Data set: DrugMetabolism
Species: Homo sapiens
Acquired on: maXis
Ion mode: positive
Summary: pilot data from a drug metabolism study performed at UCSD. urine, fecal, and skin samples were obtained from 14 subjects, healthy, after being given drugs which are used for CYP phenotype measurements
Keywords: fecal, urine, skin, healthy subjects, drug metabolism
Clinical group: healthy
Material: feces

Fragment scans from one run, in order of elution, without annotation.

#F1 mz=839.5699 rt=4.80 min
msms = [(835.5641,1),(835.6206,1),(836.6297,1),(837.5783,1),(839.5690,100)]

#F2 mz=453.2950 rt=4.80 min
msms = [(85.0981,1),(87.0460,1),(89.0576,4),(91.0778,1),(102.0639,1),(124.0799,1),(133.0851,3),(144.0773,1),(166.0847,1),(177.1131,3),(186.1188,1),(199.1270,1),(210.1156,1),(221.1405,1),(276.1688,1),(290.2233,1),(351.2036,1),(450.2859,1),(450.7911,2),(451.3015,1),(451.3600,1),(453.2940,100)]

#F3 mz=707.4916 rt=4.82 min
msms = [(705.4744,1),(707.4911,100)]

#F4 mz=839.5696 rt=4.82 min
msms = [(819.5912,1),(835.6103,2),(836.6180,1),(837.5583,1),(839.5673,100)]

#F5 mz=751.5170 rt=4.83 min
msms = [(751.4007,1),(751.5163,100)]

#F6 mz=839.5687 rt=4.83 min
msms = [(835.6329,1),(836.5995,1),(837.5513,1),(839.5691,100)]

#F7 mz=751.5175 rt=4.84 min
msms = [(749.5741,1),(751.5173,100)]

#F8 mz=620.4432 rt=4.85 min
msms = [(329.9594,2),(331.9521,2),(393.9697,4),(455.9873,3),(475.9952,2),(477.9939,5),(540.0085,12),(558.0181,3),(620.4427,100)]

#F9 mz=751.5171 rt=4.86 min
msms = [(747.5687,1),(751.5170,100)]

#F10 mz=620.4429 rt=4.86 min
msms = [(331.9545,2),(351.9618,2),(393.9728,3),(415.9707,2),(477.9911,3),(540.0054,11),(558.0190,3),(620.4430,100)]

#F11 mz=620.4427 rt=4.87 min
msms = [(477.9911,2),(540.0068,7),(558.0146,2),(620.4424,100)]

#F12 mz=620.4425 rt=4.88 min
msms = [(351.9620,2),(475.9935,2),(477.9863,2),(540.0071,5),(558.0157,2),(620.4431,100)]

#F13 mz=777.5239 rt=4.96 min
msms = [(184.0652,1),(210.1284,1),(259.0345,4),(321.2451,3),(322.2483,1),(352.1780,1),(355.2841,84),(356.2203,1),(356.2873,17),(365.1465,1),(371.1445,2),(389.1755,4),(397.0940,2),(445.2329,100),(446.2363,30),(447.2351,3),(475.1772,2),(477.2998,1),(481.1938,1),(545.2658,1),(719.3641,2),(721.5182,1)]

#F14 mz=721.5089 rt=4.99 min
msms = [(137.1301,1),(149.1335,1),(210.9616,1),(226.9488,1),(237.0267,1),(285.1732,1),(363.6714,2),(365.1379,6),(365.3008,1),(366.1369,1),(366.7738,5),(368.6977,2),(370.2389,2),(383.2151,2),(407.4502,1),(415.1965,1),(440.2776,1),(473.3840,1),(540.8899,1),(705.8031,2),(719.4722,2),(721.5091,100)]

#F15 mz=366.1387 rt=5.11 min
msms = [(123.0111,6),(243.0976,5),(244.1038,5),(260.1280,7),(269.0995,8),(278.1597,6),(304.2240,6),(311.7615,7),(319.1531,7),(339.1752,6),(364.1625,7),(364.2782,12),(366.1418,100)]

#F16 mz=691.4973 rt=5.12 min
msms = [(126.0191,5),(184.0810,6),(186.1340,5),(265.1451,5),(286.9872,10),(337.1077,11),(345.2029,6),(354.1609,6),(368.1587,6),(385.2246,8),(387.3541,6),(519.3643,7),(559.4030,6),(598.2722,6),(606.1063,6),(631.4095,10),(633.3632,6),(634.5118,7),(644.3958,6),(648.9075,7),(689.4850,15),(691.4910,100)]

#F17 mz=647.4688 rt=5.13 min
msms = [(93.0543,3),(115.9597,2),(138.1359,2),(149.1329,2),(213.1564,3),(223.0983,2),(337.1046,100),(338.1085,9),(361.2543,2),(369.3190,2),(371.1459,2),(398.7861,2),(399.2110,2),(421.3275,2),(445.4212,3),(459.3512,2),(626.3335,2),(644.0058,3),(644.4003,3),(645.3618,3),(645.4359,4),(647.4750,53)]

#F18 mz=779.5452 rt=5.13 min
msms = [(163.0739,5),(190.0060,4),(227.0554,5),(241.0953,5),(319.2372,5),(344.8321,4),(365.1355,4),(369.3061,5),(409.1726,4),(453.3187,6),(462.3137,4),(467.2518,4),(483.3070,5),(539.3843,5),(666.6924,6),(770.4431,5),(776.5206,5),(777.4139,5),(777.4732,7),(777.5354,11),(777.9106,5),(779.5516,100)]

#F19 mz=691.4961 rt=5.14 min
msms = [(184.9038,4),(254.1805,5),(259.1867,3),(267.0529,3),(297.1235,5),(337.1027,5),(338.2860,3),(365.1230,4),(418.2604,3),(442.2316,5),(443.3568,4),(483.3156,4),(504.6059,3),(514.3526,3),(657.9973,6),(688.3995,7),(688.4322,7),(688.4807,4),(689.2976,6),(689.3915,4),(689.4532,7),(691.4985,100)]

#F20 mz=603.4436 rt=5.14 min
msms = [(121.0648,4),(169.0402,3),(171.1166,4),(273.1837,3),(297.2559,4),(321.1597,3),(353.2083,4),(365.1386,7),(373.2275,3),(386.1091,3),(423.1841,5),(428.2010,3),(428.3831,3),(484.3983,4),(498.2376,4),(532.9641,3),(583.4167,4),(584.4109,6),(599.9418,4),(601.3643,11),(601.8813,6),(603.4426,100)]

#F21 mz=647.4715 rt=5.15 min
msms = [(215.9413,3),(224.1005,5),(229.1624,3),(236.9482,3),(239.0123,4),(285.0270,3),(299.1875,3),(314.2798,3),(321.2634,3),(337.1051,71),(338.1126,10),(343.0432,3),(369.2622,3),(395.3599,3),(444.3590,3),(447.0837,5),(526.3575,4),(643.9056,6),(644.4225,7),(645.3958,4),(645.4672,4),(647.4670,100)]

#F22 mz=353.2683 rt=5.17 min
msms = [(76.9975,11),(79.0164,8),(101.0409,5),(122.1036,8),(125.0877,6),(127.0742,7),(147.1161,9),(149.1006,6),(161.1287,6),(167.1057,5),(181.0820,5),(251.9273,7),(264.0673,9),(283.2509,5),(329.1621,7),(331.3053,38),(332.3098,8),(334.9935,6),(338.3453,11),(351.1471,6),(351.2296,6),(353.2712,100)]

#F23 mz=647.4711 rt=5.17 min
msms = [(115.9701,2),(301.2439,2),(336.8693,3),(337.1068,100),(338.1087,9),(354.2925,2),(355.2289,3),(369.3113,2),(387.2394,3),(395.3737,3),(470.3349,2),(475.4275,2),(535.3295,2),(543.5780,2),(599.4374,2),(609.2100,4),(644.0261,2),(644.3865,4),(645.4151,4),(645.4556,5),(645.9292,3),(647.4706,81)]

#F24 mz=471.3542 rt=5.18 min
msms = [(107.0451,20),(151.1387,18),(187.1528,20),(188.9732,20),(189.1652,23),(191.1799,41),(215.1852,27),(247.2387,21),(263.1556,27),(297.0925,20),(299.1443,24),(320.0691,21),(355.2854,20),(364.2089,23),(377.3288,23),(384.3415,20),(426.3469,20),(433.2089,22),(453.3394,100),(454.3410,92),(468.3419,22),(469.3347,40)]

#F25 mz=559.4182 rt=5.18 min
msms = [(191.0291,3),(217.1534,2),(239.0921,2),(239.1440,2),(247.1281,2),(279.2287,2),(281.0029,3),(353.2971,2),(370.2831,2),(371.1408,2),(409.3642,2),(477.8273,3),(515.3082,2),(530.1081,2),(545.0765,2),(552.1111,3),(556.3763,2),(557.1421,3),(557.3435,3),(557.3953,10),(557.8760,2),(559.4166,100)]

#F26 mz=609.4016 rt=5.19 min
msms = [(143.1129,6),(151.0737,48),(152.0751,7),(175.0745,12),(177.0890,14),(191.1025,11),(192.0893,6),(205.1252,23),(291.0873,7),(295.1546,6),(295.2993,35),(296.3105,9),(395.2936,6),(415.3575,100),(416.3647,42),(432.3599,7),(433.3720,53),(434.3721,21),(457.3675,16),(498.3618,6),(499.3848,16),(573.3770,14)]

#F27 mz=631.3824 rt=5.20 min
msms = [(177.0818,6),(239.9407,6),(283.0452,6),(331.2753,7),(337.1114,8),(355.0829,6),(387.2650,7),(453.2845,6),(455.3510,58),(456.3515,12),(457.4187,8),(495.3446,5),(501.2467,5),(508.3932,5),(563.3685,6),(577.3349,5),(592.1412,5),(598.3054,6),(619.8714,5),(628.3711,12),(629.4000,12),(631.3829,100)]

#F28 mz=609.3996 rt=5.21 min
msms = [(141.0905,9),(151.0766,34),(162.1033,9),(189.1607,9),(205.1256,17),(221.2245,8),(295.0024,8),(295.3011,16),(390.0251,9),(397.1412,8),(415.3601,100),(416.3654,17),(433.3119,15),(433.3634,19),(457.3829,9),(496.4169,9),(498.3489,12),(573.3454,9),(573.3809,24),(591.4605,10),(607.3881,27),(607.8723,8)]

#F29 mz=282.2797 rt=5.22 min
msms = [(95.0836,6),(97.0926,8),(107.0810,6),(114.0885,14),(126.0963,8),(129.1017,5),(142.1202,8),(163.1430,4),(167.1776,5),(168.1564,4),(170.1535,9),(177.1686,4),(197.1573,5),(198.1776,4),(209.1007,6),(221.2339,5),(237.1862,7),(240.2994,7),(248.2527,6),(264.1233,4),(265.2542,22),(282.2818,100)]

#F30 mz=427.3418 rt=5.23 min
msms = [(95.0800,3),(117.9691,3),(120.0780,13),(166.0850,38),(167.0915,3),(229.2109,3),(245.2222,2),(263.2365,2),(267.1780,2),(310.3144,2),(321.3183,2),(329.2740,2),(353.2574,2),(381.3051,4),(382.3172,2),(383.1797,3),(383.3651,2),(391.3357,2),(400.0551,2),(419.1322,2),(425.3408,6),(427.3389,100)]

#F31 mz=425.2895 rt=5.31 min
msms = [(126.0296,1),(137.0937,2),(157.1007,2),(175.1117,1),(177.0993,2),(237.0500,1),(259.2053,1),(299.2386,1),(302.2204,2),(322.3118,1),(325.3123,2),(340.2872,1),(341.1603,1),(351.2191,1),(367.1921,2),(387.2761,1),(404.1838,2),(405.2762,1),(418.0884,2),(423.2120,1),(423.2950,3),(425.2884,100)]

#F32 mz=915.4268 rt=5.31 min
msms = [(148.9501,2),(204.0811,2),(251.1684,2),(315.1042,5),(339.1491,2),(345.0441,2),(375.1471,2),(395.3065,2),(403.0774,2),(443.1822,2),(471.1483,3),(545.2579,2),(546.2650,3),(601.2253,2),(601.3104,100),(602.2578,2),(602.3193,25),(603.3167,11),(647.1871,2),(748.9982,2),(776.3660,2),(913.9056,2)]

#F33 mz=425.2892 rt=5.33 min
msms = [(80.9428,4),(149.1281,6),(233.8974,4),(284.2141,8),(340.0501,6),(341.2820,6),(343.3092,4),(351.1771,4),(351.2313,6),(360.8483,5),(366.1424,5),(405.3458,4),(406.3426,5),(408.2902,4),(409.3348,4),(412.3568,4),(423.1936,8),(423.2284,5),(423.2864,4),(425.2882,100)]

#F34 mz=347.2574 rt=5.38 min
msms = [(141.9832,4),(147.1115,5),(163.0745,6),(242.8776,8),(293.2213,4),(345.2310,5),(347.2614,100)]

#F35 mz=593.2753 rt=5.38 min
msms = [(137.1338,5),(221.1168,7),(238.9708,7),(277.2211,7),(337.1023,15),(344.7558,8),(353.1631,7),(353.1857,6),(363.0958,6),(368.7011,6),(369.3554,10),(385.2388,6),(393.3289,6),(411.3735,6),(415.3523,5),(428.9814,8),(470.2587,6),(473.1826,5),(555.1657,6),(590.4612,5),(591.3135,6),(593.2739,100)]

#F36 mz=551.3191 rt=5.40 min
msms = [(161.0559,7),(178.9965,4),(207.9776,5),(251.1663,4),(254.1648,8),(298.3022,5),(298.3486,4),(312.9756,5),(319.1083,5),(331.2054,4),(342.1815,4),(349.2302,6),(355.0649,4),(383.1623,4),(472.2539,6),(477.2444,7),(535.2828,7),(548.3970,7),(549.2372,7),(549.2969,5),(549.3763,20),(551.3159,100)]

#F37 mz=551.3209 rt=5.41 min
msms = [(132.1021,6),(244.8916,6),(251.1947,8),(253.2139,8),(291.0298,7),(299.0555,9),(310.1326,7),(337.1028,8),(338.1101,9),(339.1158,6),(350.3518,6),(371.1554,7),(382.9333,10),(437.2614,6),(449.2468,6),(449.2786,7),(477.2987,8),(531.5403,6),(535.7817,7),(549.2928,12),(549.3925,11),(551.3212,100)]

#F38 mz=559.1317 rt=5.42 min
msms = [(157.1001,2),(223.0618,2),(268.0055,3),(273.1198,3),(285.0556,2),(301.0646,3),(309.2074,3),(337.1044,5),(347.2671,2),(357.0782,4),(372.1214,3),(373.0966,7),(374.0912,2),(377.2609,2),(382.6833,2),(393.2068,2),(442.6792,3),(447.1275,3),(489.1544,3),(517.3191,3),(557.4189,2),(559.1321,100)]

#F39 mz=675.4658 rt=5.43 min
msms = [(80.0209,7),(147.1166,8),(155.1026,8),(199.1337,8),(263.2560,8),(307.2988,11),(337.1063,65),(338.1069,11),(365.0797,8),(365.1373,100),(365.1745,13),(365.2245,7),(366.1363,10),(443.2621,8),(486.3314,7),(505.2925,10),(605.2830,7),(672.4362,48),(672.9365,23),(673.4177,11),(673.5394,9),(675.4690,54)]

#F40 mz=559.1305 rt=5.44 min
msms = [(94.0731,2),(135.1165,2),(153.1289,2),(162.9733,3),(223.0285,2),(223.0660,3),(225.0620,6),(227.1704,2),(300.0542,3),(301.0594,3),(301.2343,2),(357.0695,5),(368.3149,2),(373.0966,2),(404.2283,2),(444.3352,2),(521.3132,3),(544.3323,2),(557.2786,3),(557.3063,2),(557.3696,3),(559.1327,100)]

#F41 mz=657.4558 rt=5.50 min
msms = [(107.0123,4),(117.0350,6),(143.1054,4),(171.0970,6),(203.1830,4),(258.1055,4),(280.0578,4),(298.1035,4),(309.2826,4),(337.1123,9),(369.3374,4),(381.2860,5),(435.3536,5),(461.2406,4),(471.1589,4),(597.5672,4),(654.6000,8),(655.3347,4),(655.4118,6),(655.4672,5),(655.5685,6),(657.4567,100)]

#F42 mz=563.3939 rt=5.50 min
msms = [(165.0882,14),(178.0914,7),(207.0995,10),(207.1358,100),(208.1390,9),(251.1302,17),(254.1549,7),(265.2542,22),(266.1456,9),(267.1593,17),(298.1425,35),(310.3120,10),(337.2322,8),(387.7900,8),(388.7657,7),(395.2405,9),(409.2669,12),(547.5327,7),(560.4286,10),(561.3863,13),(561.4184,13),(563.3945,49)]

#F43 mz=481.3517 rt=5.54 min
msms = [(95.0820,6),(97.0612,6),(115.9586,6),(123.1157,6),(161.1046,10),(171.1011,6),(179.1320,6),(276.2875,5),(282.0996,6),(294.8925,5),(310.2863,8),(314.8848,5),(323.2733,5),(334.0600,6),(339.2092,5),(357.1873,6),(365.2267,6),(436.0836,8),(439.3140,5),(479.3157,6),(479.3728,19),(481.3488,100)]

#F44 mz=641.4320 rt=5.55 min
msms = [(81.0286,6),(271.1716,6),(277.1122,8),(284.8181,5),(291.1911,5),(312.9170,5),(337.1052,15),(365.2061,5),(382.1548,5),(382.1967,5),(442.2712,7),(482.8147,7),(503.1906,7),(606.0456,5),(610.2859,6),(612.3787,9),(638.5129,15),(638.6150,5),(639.3813,6),(639.4293,9),(639.4653,6),(641.4383,100)]

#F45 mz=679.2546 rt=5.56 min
msms = [(181.9141,4),(187.0633,3),(243.1314,4),(309.2918,7),(319.2280,3),(335.1836,4),(337.1048,66),(353.2921,7),(365.1355,100),(366.1422,22),(367.1384,6),(384.2235,3),(416.3325,4),(430.2213,3),(437.1593,4),(481.3089,4),(515.3401,4),(556.2518,3),(645.3619,3),(666.5393,3),(676.4946,4),(677.4248,5)]

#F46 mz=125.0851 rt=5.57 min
msms = [(83.0581,100),(115.9440,87),(116.9697,67)]

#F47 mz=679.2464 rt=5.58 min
msms = [(100.0774,6),(117.0361,4),(221.1216,4),(273.0836,3),(325.3104,4),(337.1033,54),(338.1093,11),(355.9041,6),(365.1393,100),(366.1404,34),(367.1471,5),(381.2326,4),(381.2948,5),(469.3478,4),(472.2680,5),(511.3416,4),(586.0232,4),(637.4565,5),(644.4803,4),(675.6039,4),(677.4055,8),(677.4850,5)]

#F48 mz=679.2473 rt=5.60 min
msms = [(137.0545,2),(194.1209,3),(197.0791,3),(214.1296,3),(221.1457,2),(227.9545,3),(289.1030,3),(290.9929,4),(337.1089,51),(351.1780,4),(365.1376,100),(366.1397,28),(367.1293,4),(368.2154,3),(459.3361,3),(511.8282,3),(538.4072,4),(547.3649,3),(641.3526,3),(655.2048,3),(676.4271,4),(677.4860,3)]

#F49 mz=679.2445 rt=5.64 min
msms = [(97.0612,6),(165.0929,3),(204.1513,3),(219.0310,3),(223.1945,3),(296.1109,3),(321.2076,3),(337.1082,27),(338.1163,10),(352.1848,4),(365.1352,100),(366.1034,3),(366.1429,17),(371.2443,3),(409.2682,3),(576.2882,4),(607.2648,3),(613.3631,4),(620.3238,3),(661.2776,3),(667.0759,4),(677.3915,4)]

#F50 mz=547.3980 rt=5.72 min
msms = [(108.0500,23),(195.1134,16),(207.0992,100),(208.1092,19),(221.1174,17),(234.0531,21),(235.1567,19),(250.1510,15),(250.1733,18),(251.1635,16),(267.0061,21),(277.1986,15),(282.1430,82),(313.2966,30),(319.2206,15),(337.1009,30),(337.2245,17),(377.2773,28),(524.4104,23),(524.9085,21),(545.4046,18),(547.4028,32)]

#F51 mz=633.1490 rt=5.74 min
msms = [(157.1018,3),(225.0593,4),(284.0525,3),(285.0309,3),(286.0150,3),(299.0582,4),(309.2855,2),(337.1151,3),(355.0529,3),(356.0741,6),(357.0641,13),(358.0642,3),(361.0244,3),(362.0309,3),(371.1019,8),(373.1060,6),(374.0999,3),(448.0933,3),(588.8517,2),(613.4805,3),(630.4527,3),(633.1509,100)]

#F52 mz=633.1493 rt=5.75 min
msms = [(223.0639,6),(225.0594,5),(269.0007,2),(288.0077,2),(297.0795,4),(299.0775,2),(301.0900,2),(337.1087,4),(355.0714,5),(356.0619,2),(357.0640,4),(358.0679,2),(371.1017,5),(372.0994,4),(373.1009,10),(374.1013,5),(447.1148,4),(448.1127,2),(630.4514,3),(631.3846,3),(631.4874,3),(633.1487,100)]

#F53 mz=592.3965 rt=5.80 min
msms = [(117.0914,5),(133.0750,5),(151.0763,25),(191.1012,6),(243.1066,5),(253.2103,5),(273.0710,7),(292.1678,7),(301.1640,10),(309.1296,5),(311.2885,7),(312.3046,5),(337.1072,13),(365.3028,6),(411.3666,5),(416.3647,100),(417.3784,39),(418.3412,7),(418.3773,9),(473.2804,5),(482.3859,5),(500.7595,9)]

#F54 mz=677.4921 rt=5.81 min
msms = [(101.0905,9),(108.0838,8),(137.1030,5),(159.1395,4),(166.1226,4),(173.1141,4),(175.1315,14),(175.1559,3),(176.1403,4),(204.1548,10),(253.1875,5),(276.1554,3),(337.1042,37),(338.1081,12),(358.2761,4),(365.1386,100),(366.1355,25),(447.8296,3),(641.1911,4),(675.1396,4),(675.4636,5),(675.5345,4)]

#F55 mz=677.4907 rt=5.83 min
msms = [(117.0896,7),(133.0862,5),(159.0583,4),(166.1239,4),(175.1337,8),(204.1535,7),(209.1272,4),(233.1783,8),(263.2022,4),(292.1298,4),(321.2634,4),(337.1024,48),(337.2500,5),(338.1068,14),(357.3086,4),(365.1366,100),(366.1405,19),(377.2238,5),(642.4244,5),(643.1777,4),(675.5279,5),(677.4900,5)]

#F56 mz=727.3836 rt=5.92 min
msms = [(117.0855,3),(155.1782,3),(175.1395,4),(221.1588,3),(233.1690,3),(235.1626,4),(268.2056,4),(273.1868,8),(294.1223,4),(337.1054,100),(338.1101,13),(349.2715,4),(365.1308,6),(445.2557,4),(453.2331,3),(538.8282,4),(563.3721,4),(686.4341,3),(709.5391,3),(724.4707,4),(724.5526,4),(725.4936,3)]

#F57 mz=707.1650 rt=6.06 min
msms = [(281.0504,9),(285.0058,6),(299.0727,6),(299.1179,5),(300.0615,6),(301.0518,6),(321.6574,4),(337.1036,9),(338.1089,7),(355.0779,9),(357.0758,5),(359.0272,5),(359.0813,4),(361.0256,5),(361.1258,4),(365.1391,34),(366.1477,10),(371.1039,11),(431.0936,11),(447.1335,5),(647.2581,5),(707.1660,100)]

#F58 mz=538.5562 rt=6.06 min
msms = [(181.0875,1),(190.8955,2),(281.2951,21),(282.2813,100),(283.2836,27),(284.2883,3),(299.3071,56),(300.3105,12),(310.3321,2),(318.7989,2),(336.8068,1),(363.7896,2),(381.8064,3),(408.8362,1),(419.2936,1),(426.8048,2),(453.7961,2),(472.8006,2),(489.8098,4),(490.7913,1),(492.8101,2),(520.5350,2)]

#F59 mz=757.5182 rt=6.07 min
msms = [(152.0986,4),(185.1492,4),(190.8969,3),(195.1423,4),(233.1604,3),(254.0999,3),(329.1572,4),(337.1083,8),(401.2391,3),(413.0557,3),(442.2257,4),(447.2576,4),(475.0512,5),(587.4240,4),(599.4954,4),(653.2749,3),(674.2180,6),(736.7105,3),(747.0267,4),(755.0042,4),(755.5370,5),(757.5148,100)]

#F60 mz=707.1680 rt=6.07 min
msms = [(149.0459,2),(167.0538,3),(223.0645,3),(240.1019,4),(285.0128,4),(298.0883,3),(299.0598,2),(355.0721,3),(356.0770,6),(357.0707,9),(358.0722,4),(360.0418,2),(361.0246,2),(365.1408,12),(366.1475,4),(371.1061,7),(372.0943,6),(373.1063,11),(431.0969,5),(447.1178,5),(448.1208,3),(707.1692,100)]

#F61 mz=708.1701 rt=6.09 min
msms = [(115.0706,14),(147.1151,8),(223.0655,9),(247.0548,10),(267.9951,9),(284.0426,9),(287.0007,9),(299.0677,8),(347.3012,13),(356.0744,15),(365.1349,36),(366.1399,11),(366.2137,13),(371.0977,15),(378.1641,11),(391.1696,10),(548.6784,14),(678.2856,9),(704.4460,11),(705.4923,11),(705.5571,9),(708.1723,100)]

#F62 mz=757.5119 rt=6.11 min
msms = [(233.1755,9),(277.2135,11),(287.2609,8),(300.1280,10),(301.0718,8),(337.1020,28),(338.1078,8),(360.7593,8),(394.7256,9),(397.1337,8),(454.2017,10),(537.3813,8),(597.1241,8),(611.4011,11),(658.7899,8),(676.9304,11),(677.1065,10),(741.6541,8),(754.5411,8),(755.0340,14),(755.5330,8),(757.5187,100)]

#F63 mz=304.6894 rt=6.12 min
msms = [(139.9843,41),(141.9879,45),(148.9616,29),(149.0533,29),(159.1095,27),(160.0244,28),(169.0369,27),(171.9796,100),(174.9827,28),(175.9729,31),(213.1686,49),(220.9223,29),(236.0073,31),(244.8931,33),(252.9125,37),(271.1762,36),(279.8767,32),(286.8853,36),(293.1850,56),(293.6874,55),(299.0705,31),(303.1265,29)]
